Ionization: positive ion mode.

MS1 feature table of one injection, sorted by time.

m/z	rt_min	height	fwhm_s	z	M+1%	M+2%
540.567	14.68	8.2e0	6	-	-	-
183.970	14.68	5.1e0	9	-	-	-
284.921	14.69	3.1e1	2	-	-	-
110.019	14.69	1.8e1	2	-	-	-
115.964	14.70	1.5e1	2	-	-	-
270.102	14.70	1.3e1	4	-	-	-
532.485	14.70	8.1e0	5	-	-	-
631.614	14.70	5.1e0	5	-	-	-
592.611	14.71	1.1e1	4	-	-	-
580.581	14.71	7.5e0	7	-	-	-
507.264	14.71	8.1e0	5	-	-	-
927.271	14.71	6.1e0	6	-	-	-
610.606	14.72	6.1e0	3	-	-	-
117.955	14.74	6.1e0	3	-	-	-
552.559	14.75	1.4e1	5	-	-	-
270.097	14.75	1.2e1	5	-	-	-
685.135	14.75	8.1e0	4	-	-	-
149.026	14.76	8.1e0	6	-	-	-
110.976	14.76	3.7e0	5	-	-	-
539.197	14.77	1.6e1	4	-	-	-
638.661	14.77	1.1e1	10	-	-	-
590.582	14.77	1.1e1	3	-	-	-
453.785	14.77	1.0e1	4	-	-	-
103.959	14.77	8.0e0	3	-	-	-
247.883	14.78	1.0e1	4	-	-	-
114.021	14.79	1.2e1	6	-	-	-
100.959	14.79	1.1e1	4	-	-	-
101.506	14.79	8.2e0	8	-	-	-
609.635	14.79	5.1e0	6	-	-	-
505.264	14.80	1.5e1	5	-	-	-
113.967	14.80	7.9e0	3	-	-	-
542.563	14.80	7.1e0	5	-	-	-
102.097	14.80	5.1e0	5	-	-	-
171.157	14.80	4.9e0	9	-	-	-
223.991	14.81	3.3e1	5	-	-	-
534.508	14.81	1.4e1	7	-	-	-
101.075	14.82	2.4e1	3	-	-	-
311.268	14.82	1.8e1	5	-	-	-
102.133	14.82	1.5e1	6	-	-	-
522.520	14.82	1.6e1	3	-	-	-
554.578	14.82	1.5e1	5	-	-	-
642.601	14.82	7.4e0	4	-	-	-
521.498	14.83	1.1e1	4	-	-	-
137.970	14.83	1.0e1	5	-	-	-
302.991	14.83	7.1e0	4	-	-	-
131.528	14.83	5.1e0	5	-	-	-
548.530	14.84	1.6e1	6	-	-	-
551.537	14.84	8.4e0	5	-	-	-
576.557	14.84	8.1e0	6	-	-	-
113.522	14.84	6.1e0	4	-	-	-
497.520	14.84	5.1e0	3	-	-	-
186.979	14.85	3.2e1	5	-	-	-
101.510	14.85	1.9e1	11	-	-	-
510.506	14.86	1.7e1	5	-	-	-
138.978	14.86	1.3e1	4	-	-	-
588.563	14.86	1.1e1	3	-	-	-
109.519	14.86	3.0e0	5	-	-	-
145.960	14.87	3.2e1	8	-	-	-
480.480	14.87	1.6e1	4	-	-	-
678.687	14.87	1.2e1	5	-	-	-
662.660	14.87	8.1e0	4	-	-	-
481.477	14.87	6.1e0	4	-	-	-
301.167	14.87	5.1e0	3	-	-	-
145.956	14.87	2.7e1	4	-	-	-
604.592	14.87	1.2e1	4	-	-	-
650.664	14.87	1.0e1	3	-	-	-
449.273	14.87	9.1e0	3	-	-	-
447.261	14.88	3.5e1	6	-	-	-
183.968	14.88	1.7e1	5	-	-	-
468.462	14.88	1.0e1	6	-	-	-
596.622	14.88	9.1e0	8	-	-	-
100.075	14.88	6.1e0	3	-	-	-
634.649	14.89	1.7e1	5	-	-	-
624.655	14.89	1.6e1	4	-	-	-
256.924	14.89	1.6e1	6	-	-	-
622.641	14.89	1.2e1	10	-	-	-
558.507	14.89	9.1e0	6	-	-	-
644.632	14.89	8.3e0	4	-	-	-
552.556	14.90	2.3e1	8	-	-	-
580.575	14.90	1.4e1	7	-	-	-
391.821	14.90	9.1e0	7	-	-	-
313.917	14.91	1.8e1	5	-	-	-
338.353	14.91	1.2e1	3	-	-	-
524.525	14.92	2.0e1	4	-	-	-
167.990	14.92	1.4e1	4	-	-	-
574.533	14.92	1.0e1	6	-	-	-
494.483	14.93	1.5e1	4	-	-	-
101.970	14.93	1.3e1	2	-	-	-
596.598	14.93	1.0e1	5	-	-	-
516.471	14.93	4.1e0	6	-	-	-
165.996	14.93	2.4e1	11	-	-	-
114.018	14.93	1.7e1	4	-	-	-
246.886	14.93	1.5e1	6	-	-	-
630.609	14.93	1.1e1	4	-	-	-
674.662	14.93	6.1e0	7	-	-	-
633.627	14.93	6.1e0	5	-	-	-
160.981	14.93	5.1e0	4	-	-	-
506.472	14.95	1.5e1	4	-	-	-
247.886	14.95	1.5e1	6	-	-	-
145.956	14.97	3.2e1	4	-	-	-
101.011	14.97	1.9e1	9	-	-	-
578.561	14.97	1.8e1	5	-	-	-
507.297	14.97	1.5e1	7	-	-	-
676.666	14.97	1.3e1	5	-	-	-
102.510	14.97	1.2e1	3	-	-	-
302.904	14.97	8.1e0	4	-	-	-
483.463	14.97	4.1e0	6	-	-	-
167.994	14.98	1.6e1	7	-	-	-
576.556	14.98	1.4e1	3	-	-	-
594.591	14.99	1.4e1	4	-	-	-
494.478	14.99	1.3e1	3	-	-	-
313.911	14.99	1.3e1	4	-	-	-
623.634	14.99	1.1e1	5	-	-	-
541.220	15.00	1.4e1	4	-	-	-
648.646	15.00	1.3e1	3	-	-	-
663.661	15.00	1.1e1	4	-	-	-
639.145	15.01	1.3e1	3	-	-	-
110.964	15.01	5.2e0	6	-	-	-
510.518	15.02	2.0e1	4	-	-	-
508.495	15.02	1.9e1	4	-	-	-
494.821	15.02	1.7e1	4	-	-	-
101.963	15.02	1.2e1	3	-	-	-
536.516	15.03	1.9e1	4	-	-	-
715.204	15.03	1.2e1	6	-	-	-
484.488	15.03	1.1e1	3	-	-	-
492.457	15.03	9.1e0	5	-	-	-
592.604	15.04	2.2e1	4	-	-	-
137.968	15.04	1.7e1	10	-	-	-
207.020	15.04	9.1e0	5	-	-	-
487.364	15.04	6.1e0	5	-	-	-
550.542	15.04	1.7e1	6	-	-	-
103.961	15.04	1.5e1	6	-	-	-
595.629	15.04	1.1e1	5	-	-	-
530.492	15.04	9.1e0	3	-	-	-
170.096	15.04	8.1e0	4	-	-	-
112.102	15.04	5.2e0	4	-	-	-
138.978	15.05	2.8e1	6	-	-	-
546.508	15.05	1.9e1	6	-	-	-
580.576	15.05	1.8e1	3	-	-	-
661.684	15.05	1.0e1	5	-	-	-
467.285	15.05	6.8e0	4	-	-	-
114.018	15.06	2.4e1	9	-	-	-
564.569	15.06	2.3e1	10	-	-	-
597.635	15.06	1.2e1	3	-	-	-
466.442	15.06	1.1e1	4	-	-	-
145.955	15.07	3.4e1	4	-	-	-
110.021	15.07	3.0e1	25	-	-	-
313.917	15.07	1.6e1	4	-	-	-
526.548	15.07	1.6e1	6	-	-	-
101.969	15.07	1.0e1	6	-	-	-
633.611	15.07	7.1e0	4	-	-	-
169.989	15.07	6.1e0	4	-	-	-
496.487	15.08	1.9e1	7	-	-	-
112.083	15.08	8.7e0	7	-	-	-
101.011	15.09	3.3e1	15	-	-	-
117.968	15.09	2.6e1	6	-	-	-
498.518	15.09	2.2e1	4	-	-	-
146.988	15.09	1.7e1	4	-	-	-
598.611	15.09	1.4e1	5	-	-	-
178.996	15.09	1.4e1	11	-	-	-
215.895	15.09	1.0e1	7	-	-	-
109.524	15.09	5.1e0	5	-	-	-
286.923	15.09	1.9e1	5	-	-	-
548.530	15.09	1.9e1	8	-	-	-
658.635	15.09	1.6e1	3	-	-	-
522.519	15.10	2.8e1	7	-	-	-
690.710	15.10	1.3e1	4	-	-	-
111.285	15.10	1.1e1	3	-	-	-
927.279	15.10	9.9e0	6	-	-	-
672.631	15.10	8.1e0	4	-	-	-
125.974	15.11	1.5e1	5	-	-	-
515.372	15.11	7.8e0	3	-	-	-
149.025	15.11	5.3e0	5	-	-	-
484.503	15.12	1.1e1	3	-	-	-
105.960	15.12	1.0e1	7	-	-	-
570.473	15.12	8.1e0	5	-	-	-
114.517	15.12	7.1e0	6	-	-	-
111.630	15.12	4.1e0	3	-	-	-
620.620	15.13	2.1e1	9	-	-	-
102.513	15.13	1.2e1	4	-	-	-
538.553	15.14	2.3e1	4	-	-	-
100.963	15.14	2.0e1	9	-	-	-
644.627	15.14	1.8e1	4	-	-	-
648.644	15.14	1.8e1	4	-	-	-
572.538	15.14	1.5e1	4	-	-	-
591.569	15.14	1.0e1	7	-	-	-
522.510	15.15	2.7e1	4	-	-	-
630.593	15.15	1.5e1	5	-	-	-
302.903	15.15	1.2e1	5	-	-	-
244.893	15.15	2.2e1	6	-	-	-
102.128	15.15	1.9e1	3	-	-	-
156.995	15.15	1.8e1	9	-	-	-
588.555	15.15	1.4e1	3	-	-	-
607.605	15.15	1.2e1	9	-	-	-
114.020	15.16	3.2e1	13	-	-	-
146.985	15.16	2.2e1	5	-	-	-
524.530	15.16	2.2e1	4	-	-	-
606.606	15.16	1.7e1	5	-	-	-
620.631	15.16	1.6e1	8	-	-	-
546.520	15.16	1.5e1	4	-	-	-
113.521	15.16	1.4e1	4	-	-	-
556.583	15.16	1.2e1	5	-	-	-
540.567	15.17	1.7e1	6	-	-	-
640.590	15.17	1.0e1	7	-	-	-
471.335	15.17	8.1e0	4	-	-	-
614.471	15.17	6.1e0	6	-	-	-
578.567	15.18	1.9e1	8	-	-	-
149.028	15.18	9.1e0	3	-	-	-
113.970	15.19	2.0e1	11	-	-	-
592.603	15.19	1.9e1	6	-	-	-
167.990	15.19	1.6e1	3	-	-	-
553.567	15.19	1.4e1	9	-	-	-
111.282	15.19	1.1e1	10	-	-	-
286.916	15.20	2.5e1	4	-	-	-
536.531	15.20	2.3e1	6	-	-	-
621.622	15.20	1.5e1	3	-	-	-
111.938	15.20	1.2e1	4	-	-	-
663.661	15.20	1.0e1	4	-	-	-
527.544	15.20	9.1e0	6	-	-	-
125.978	15.20	9.1e0	3	-	-	-
131.535	15.20	8.1e0	13	-	-	-
313.916	15.20	2.3e1	3	-	-	-
584.632	15.20	1.8e1	2	-	-	-
611.643	15.20	1.0e1	5	-	-	-
116.978	15.20	5.1e0	6	-	-	-
138.981	15.21	3.0e1	5	-	-	-
117.964	15.21	2.6e1	17	-	-	-
241.895	15.21	1.9e1	5	-	-	-
484.491	15.21	1.7e1	6	-	-	-
506.477	15.21	1.2e1	4	-	-	-
597.628	15.21	9.1e0	8	-	-	-
662.659	15.22	1.8e1	4	-	-	-
509.515	15.22	8.1e0	5	-	-	-
560.535	15.23	1.8e1	7	-	-	-
102.129	15.24	1.7e1	5	-	-	-
136.025	15.24	7.1e0	4	-	-	-
508.493	15.25	2.7e1	2	-	-	-
125.975	15.25	7.5e0	4	-	-	-
524.523	15.26	2.7e1	6	-	-	-
550.549	15.26	2.5e1	6	-	-	-
100.959	15.26	2.1e1	12	-	-	-
660.656	15.26	1.9e1	3	-	-	-
577.561	15.26	1.7e1	7	-	-	-
595.631	15.26	1.5e1	3	-	-	-
616.586	15.26	1.3e1	3	-	-	-
581.596	15.26	1.2e1	8	-	-	-
453.795	15.26	2.9e1	6	-	-	-
574.544	15.26	2.0e1	5	-	-	-
540.562	15.26	1.9e1	4	-	-	-
548.518	15.27	2.5e1	5	-	-	-
498.509	15.27	2.1e1	7	-	-	-
258.907	15.27	1.3e1	4	-	-	-
584.609	15.27	1.2e1	4	-	-	-
527.528	15.27	1.1e1	4	-	-	-
138.984	15.28	3.4e1	5	-	-	-
101.964	15.28	1.6e1	3	-	-	-
113.520	15.28	1.1e1	3	-	-	-
538.546	15.29	2.9e1	3	-	-	-
563.140	15.29	2.5e1	5	-	-	-
223.068	15.29	2.2e1	3	-	-	-
650.675	15.29	2.0e1	11	-	-	-
157.002	15.29	1.6e1	5	-	-	-
178.998	15.29	1.0e1	4	-	-	-
111.870	15.29	8.0e0	5	-	-	-
686.677	15.29	7.1e0	3	-	-	-
355.084	15.30	3.6e1	4	-	-	-
537.161	15.30	3.2e1	5	-	-	-
576.558	15.30	2.9e1	5	-	-	-
634.634	15.30	2.6e1	7	-	-	-
591.581	15.30	1.3e1	4	-	-	-
137.976	15.30	1.3e1	5	-	-	-
607.583	15.30	1.2e1	5	-	-	-
594.610	15.31	2.8e1	6	-	-	-
562.554	15.31	2.5e1	4	-	-	-
622.630	15.31	2.4e1	4	-	-	-
646.630	15.31	2.3e1	6	-	-	-
649.638	15.31	1.3e1	4	-	-	-
499.499	15.31	5.1e0	6	-	-	-
563.550	15.31	1.9e1	10	-	-	-
113.968	15.31	1.8e1	15	-	-	-
638.665	15.31	1.7e1	3	-	-	-
715.201	15.31	1.6e1	2	-	-	-
543.238	15.31	6.1e0	5	-	-	-
578.580	15.32	3.2e1	6	-	-	-
651.669	15.32	1.5e1	3	-	-	-
682.686	15.32	8.1e0	6	-	-	-
552.555	15.33	3.0e1	7	-	-	-
241.890	15.33	2.3e1	6	-	-	-
666.611	15.33	1.0e1	4	-	-	-
391.286	15.33	8.1e0	3	-	-	-
131.534	15.33	6.1e0	7	-	-	-
100.964	15.34	2.0e1	7	-	-	-
207.015	15.34	9.1e0	4	-	-	-
101.012	15.35	3.5e1	4	-	-	-
156.995	15.35	2.0e1	6	-	-	-
631.600	15.35	1.5e1	2	-	-	-
482.458	15.35	1.4e1	6	-	-	-
102.510	15.35	1.3e1	13	-	-	-
526.545	15.36	2.6e1	5	-	-	-
507.289	15.36	2.0e1	6	-	-	-
183.967	15.36	2.0e1	4	-	-	-
537.531	15.36	1.6e1	10	-	-	-
623.639	15.36	1.2e1	4	-	-	-
648.655	15.36	2.4e1	10	-	-	-
286.915	15.37	2.5e1	6	-	-	-
609.631	15.37	1.3e1	7	-	-	-
572.543	15.37	1.1e1	4	-	-	-
663.697	15.37	1.1e1	6	-	-	-
620.626	15.38	2.8e1	10	-	-	-
341.912	15.38	8.1e0	5	-	-	-
114.017	15.39	2.9e1	14	-	-	-
512.534	15.39	2.0e1	4	-	-	-
520.496	15.39	1.9e1	15	-	-	-
628.590	15.39	1.5e1	3	-	-	-
102.128	15.39	1.5e1	8	-	-	-
487.357	15.39	1.1e1	5	-	-	-
574.534	15.40	2.6e1	14	-	-	-
568.594	15.40	2.3e1	3	-	-	-
508.495	15.40	2.2e1	9	-	-	-
579.564	15.40	1.5e1	5	-	-	-
617.602	15.40	1.4e1	4	-	-	-
622.634	15.41	2.6e1	3	-	-	-
244.898	15.41	2.2e1	2	-	-	-
639.171	15.41	1.3e1	4	-	-	-
138.981	15.42	3.4e1	4	-	-	-
554.563	15.42	2.8e1	3	-	-	-
117.967	15.42	1.9e1	10	-	-	-
113.521	15.42	1.3e1	5	-	-	-
658.637	15.42	1.3e1	3	-	-	-
548.519	15.42	3.0e1	5	-	-	-
560.524	15.42	2.2e1	2	-	-	-
498.506	15.42	1.5e1	8	-	-	-
562.547	15.43	3.5e1	15	-	-	-
142.995	15.43	3.3e1	23	-	-	-
525.529	15.43	1.8e1	9	-	-	-
927.255	15.43	1.4e1	7	-	-	-
550.543	15.44	3.5e1	3	-	-	-
604.581	15.44	3.4e1	16	-	-	-
510.510	15.44	2.8e1	9	-	-	-
110.022	15.44	2.1e1	9	-	-	-
137.969	15.44	1.2e1	3	-	-	-
105.957	15.44	1.1e1	5	-	-	-
632.622	15.45	2.9e1	9	-	-	-
167.998	15.45	1.5e1	6	-	-	-
661.637	15.45	1.2e1	4	-	-	-
559.503	15.45	1.1e1	5	-	-	-
101.010	15.46	2.7e1	4	-	-	-
650.646	15.46	2.3e1	4	-	-	-
183.971	15.46	1.2e1	4	-	-	-
611.626	15.46	1.2e1	5	-	-	-
497.494	15.46	9.1e0	5	-	-	-
539.546	15.47	1.6e1	8	-	-	-
228.201	15.47	9.1e0	3	-	-	-
149.028	15.47	1.2e1	8	-	-	-
109.519	15.47	7.1e0	5	-	-	-
564.557	15.48	3.7e1	6	-	-	-
566.566	15.48	3.6e1	3	-	-	-
594.611	15.48	3.3e1	6	-	-	-
606.614	15.48	2.7e1	5	1	59	-
632.614	15.48	2.5e1	3	-	-	-
620.616	15.48	2.4e1	8	-	-	-
494.487	15.48	1.6e1	3	-	-	-
639.666	15.48	1.0e1	4	-	-	-
338.349	15.49	3.5e1	5	-	-	-
112.117	15.49	6.5e0	5	-	-	-
551.532	15.50	1.5e1	4	-	-	-
691.699	15.50	1.1e1	5	-	-	-
341.920	15.50	9.4e0	5	-	-	-
102.092	15.50	7.1e0	4	-	-	-
485.506	15.50	5.1e0	6	-	-	-
186.981	15.51	3.8e1	6	-	-	-
494.821	15.51	1.8e1	15	-	-	-
178.999	15.51	1.2e1	6	-	-	-
504.458	15.51	5.4e0	5	-	-	-
540.558	15.52	2.9e1	5	-	-	-
664.676	15.52	2.2e1	8	-	-	-
560.523	15.52	1.9e1	5	-	-	-
246.889	15.52	1.2e1	5	-	-	-
718.726	15.52	9.3e0	4	-	-	-
229.141	15.52	8.1e0	4	-	-	-
102.014	15.52	6.1e0	8	-	-	-
165.996	15.53	3.1e1	7	-	-	-
591.588	15.53	2.0e1	10	-	-	-
715.208	15.53	1.6e1	3	-	-	-
541.574	15.53	1.0e1	3	-	-	-
606.605	15.53	3.7e1	14	-	-	-
526.546	15.53	2.7e1	6	-	-	-
632.628	15.53	2.7e1	3	-	-	-
508.489	15.53	2.1e1	9	-	-	-
158.976	15.53	1.9e1	4	-	-	-
523.520	15.53	1.6e1	4	-	-	-
167.991	15.53	1.3e1	5	-	-	-
171.152	15.53	8.1e0	4	-	-	-
648.643	15.54	3.4e1	11	-	-	-
102.508	15.54	1.3e1	8	-	-	-
470.466	15.55	1.2e1	6	-	-	-
569.589	15.55	1.2e1	5	-	-	-
573.522	15.55	1.2e1	4	-	-	-
115.968	15.56	3.1e1	16	-	-	-
634.635	15.56	3.1e1	9	-	-	-
